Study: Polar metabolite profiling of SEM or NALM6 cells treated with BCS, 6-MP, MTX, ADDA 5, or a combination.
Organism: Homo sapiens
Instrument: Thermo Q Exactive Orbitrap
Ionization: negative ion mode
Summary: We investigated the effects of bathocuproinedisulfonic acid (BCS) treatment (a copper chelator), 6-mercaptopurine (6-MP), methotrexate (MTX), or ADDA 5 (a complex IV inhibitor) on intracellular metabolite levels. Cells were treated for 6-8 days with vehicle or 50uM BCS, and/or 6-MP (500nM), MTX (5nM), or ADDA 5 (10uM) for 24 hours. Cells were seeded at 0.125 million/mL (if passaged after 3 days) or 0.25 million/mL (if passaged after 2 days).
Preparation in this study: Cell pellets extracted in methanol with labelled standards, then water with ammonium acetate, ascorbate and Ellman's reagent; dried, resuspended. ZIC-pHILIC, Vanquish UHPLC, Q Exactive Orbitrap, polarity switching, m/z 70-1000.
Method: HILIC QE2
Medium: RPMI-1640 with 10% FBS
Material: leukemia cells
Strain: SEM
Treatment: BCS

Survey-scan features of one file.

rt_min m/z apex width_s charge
7.08 273.073 1.6e5 3 -
7.08 189.005 1.5e5 18 -
7.08 406.044 1.3e5 6 -
7.08 135.988 1.2e5 4 -
7.10 116.073 1.2e6 19 1
7.10 141.018 1.6e5 24 -
7.13 122.087 1.0e6 19 -
7.13 121.031 4.9e5 138 -
7.17 337.042 9.1e5 6 1
7.17 307.048 2.4e5 8 -
7.18 201.026 6.5e5 19 -
7.18 261.042 1.9e5 7 -
7.20 382.965 1.7e6 28 -
7.20 365.036 7.2e5 16 -
7.20 335.043 4.0e5 10 1
7.20 269.078 3.8e5 11 -
7.20 386.973 2.9e5 10 1
7.20 284.041 2.2e5 15 -
7.20 213.089 1.8e5 13 -
7.20 334.048 1.6e5 12 -
7.20 129.040 1.3e5 6 -
7.22 363.038 2.1e6 11 -
7.22 323.062 2.0e6 13 1
7.22 349.052 1.3e5 4 -
7.23 247.027 1.1e6 8 1
7.23 174.014 1.1e6 16 -
7.23 362.042 4.9e5 12 -
7.23 235.046 4.4e5 9 -
7.23 291.053 3.7e5 8 -
7.23 246.030 3.6e5 6 -
7.23 393.049 3.2e5 10 -
7.23 557.019 3.0e5 9 -
7.23 752.976 2.8e5 10 -
7.23 774.964 2.5e5 9 -
7.23 271.057 2.0e5 14 -
7.23 782.949 1.9e5 9 -
7.23 381.049 1.8e5 7 -
7.23 384.961 1.7e5 24 -
7.23 364.808 1.6e5 13 -
7.23 389.053 1.5e5 10 -
7.23 351.959 1.4e5 9 -
7.23 571.062 1.4e5 10 -
7.23 315.073 1.3e5 12 -
7.25 128.037 2.2e6 15 -
7.25 159.012 1.6e6 9 -
7.25 146.047 1.2e6 12 -
7.25 207.052 9.9e5 12 -
7.25 366.996 9.0e5 12 -
7.25 165.068 6.1e5 13 -
7.25 151.053 5.5e5 15 -
7.25 203.038 5.1e5 9 -
7.25 158.015 3.6e5 9 -
7.25 364.042 3.0e5 10 -
7.25 313.104 2.4e5 15 -
7.25 203.057 2.0e5 13 -
7.25 365.022 1.8e5 12 -
7.25 730.991 1.8e5 7 -
7.25 112.014 1.8e5 28 -
7.25 365.179 1.6e5 7 -
7.25 185.010 1.5e5 7 -
7.25 202.041 1.4e5 6 -
7.27 385.089 3.5e5 15 -
7.27 342.095 3.1e5 16 -
7.27 383.969 2.2e5 28 -
7.27 423.998 1.7e5 10 -
7.27 513.046 1.3e5 12 -
7.27 291.008 9.7e5 12 1
7.27 120.071 8.3e5 18 -
7.27 217.036 8.0e5 13 -
7.27 287.041 7.1e5 15 -
7.27 256.047 6.1e5 11 -
7.27 247.046 5.9e5 28 -
7.27 192.052 5.2e5 13 -
7.27 153.068 4.9e5 15 -
7.27 303.084 4.4e5 15 -
7.27 505.002 3.8e5 13 -
7.27 187.026 3.8e5 13 -
7.27 439.045 3.5e5 9 1
7.27 134.051 2.6e5 12 -
7.27 122.026 2.5e5 73 -
7.27 413.084 2.4e5 13 -
7.27 175.014 2.2e5 13 -
7.27 221.031 2.2e5 13 -
7.27 432.061 2.1e5 11 -
7.27 189.042 2.0e5 19 -
7.27 353.073 2.0e5 10 -
7.27 108.005 2.0e5 38 -
7.27 244.008 1.9e5 13 -
7.27 185.988 1.9e5 28 -
7.27 348.030 1.9e5 11 -
7.27 215.068 1.8e5 15 -
7.27 380.055 1.6e5 11 -
7.27 341.099 1.5e5 10 -
7.27 368.982 1.4e5 10 -
7.27 258.062 1.3e5 17 -
7.27 87.045 1.2e5 43 -
7.29 231.051 1.3e6 15 1
7.29 333.047 6.9e5 12 -
7.29 452.041 6.2e5 12 1
7.29 291.036 4.9e5 14 -
7.29 322.997 2.3e5 12 -
7.29 248.078 2.2e5 62 -
7.29 300.073 1.9e5 12 -
7.29 436.046 1.5e5 14 -
7.30 165.998 1.9e6 13 1
7.30 141.021 1.6e6 34 -
7.30 71.014 1.1e6 20 -
7.30 142.016 7.6e5 15 -
7.30 140.000 7.3e5 13 -
7.30 177.042 6.9e5 26 -
7.30 307.067 6.5e5 16 1
7.30 378.988 6.5e5 11 1
7.30 127.005 4.8e5 19 -
7.30 203.021 4.6e5 13 -
7.30 123.058 4.5e5 16 -
7.30 289.057 4.1e5 10 -
7.30 135.058 3.7e5 13 -
7.30 116.037 3.5e5 15 -
7.30 255.062 3.4e5 13 -
7.30 571.016 3.1e5 10 -
7.30 193.036 3.1e5 12 -
7.30 169.063 3.1e5 15 -
7.30 199.026 3.1e5 16 -
7.30 122.008 2.8e5 13 -
7.30 227.068 2.8e5 12 -
7.30 280.069 2.8e5 11 -
7.30 140.037 2.6e5 65 -
7.30 507.018 1.9e5 9 -
7.30 229.083 1.7e5 10 -
7.30 359.110 1.7e5 13 -
7.30 237.062 1.7e5 13 -
7.30 204.052 1.6e5 16 -
7.30 91.249 1.5e5 12 -
7.30 332.063 1.3e5 13 -
7.32 336.066 4.0e5 13 1
7.32 263.041 3.1e5 13 -
7.32 288.975 2.6e5 11 -
7.32 377.054 2.5e5 9 -
7.32 319.048 2.4e5 11 -
7.32 492.068 1.5e5 16 -
7.32 518.963 1.8e6 11 1
7.32 275.022 1.6e6 8 1
7.32 172.026 1.4e6 15 -
7.32 161.010 1.4e6 13 -
7.32 241.021 1.0e6 13 -
7.32 493.064 8.2e5 12 1
7.32 593.960 6.3e5 12 1
7.32 150.003 6.3e5 15 -
7.32 273.062 5.8e5 15 1
7.32 201.983 5.2e5 12 -
7.32 245.031 4.4e5 15 -
7.32 381.970 3.4e5 11 -
7.32 174.042 3.3e5 20 -
7.32 273.073 3.3e5 18 -
7.32 407.064 3.0e5 12 -
7.32 353.008 2.9e5 18 -
7.32 187.099 2.9e5 15 -
7.32 319.067 2.9e5 12 -
7.32 365.010 2.7e5 13 -
7.32 169.015 2.6e5 18 -
7.32 133.042 2.5e5 15 -
7.32 373.022 2.4e5 12 -
7.32 579.002 2.3e5 14 1
7.32 72.993 2.2e5 37 -
7.32 360.026 2.0e5 8 -
7.32 188.021 2.0e5 13 -
7.32 447.059 2.0e5 13 -
7.32 350.994 2.0e5 9 -
7.32 377.073 1.8e5 11 -
7.32 313.068 1.8e5 10 -
7.32 417.048 1.7e5 11 -
7.32 200.057 1.7e5 15 -
7.32 301.068 1.6e5 15 -
7.32 286.057 1.6e5 13 -
7.32 535.075 1.5e5 10 -
7.32 342.084 1.5e5 10 -
7.32 200.998 1.4e5 88 -
7.32 197.058 1.4e5 10 -
7.32 413.067 1.3e5 19 -
7.32 429.079 1.3e5 13 -
7.32 213.052 1.3e5 9 -
7.32 232.047 1.3e5 15 -
7.34 361.023 7.9e5 9 1
7.34 232.007 2.4e5 10 -
7.34 504.081 1.8e5 6 -
7.34 347.043 1.3e5 13 -
7.35 105.020 1.2e6 15 -
7.35 152.997 1.2e6 12 -
7.35 197.031 3.9e5 13 -
7.35 171.042 3.3e5 15 -
7.35 183.078 3.1e5 15 -
7.35 465.070 3.0e5 19 -
7.35 485.079 2.8e5 16 -
7.35 191.010 1.9e5 10 -
7.35 284.268 1.7e5 40 -
7.35 334.990 1.5e5 13 -
7.35 202.037 1.4e5 16 -
7.35 149.037 1.4e5 12 -
7.35 125.996 1.4e5 9 -
7.35 125.037 1.3e5 13 -
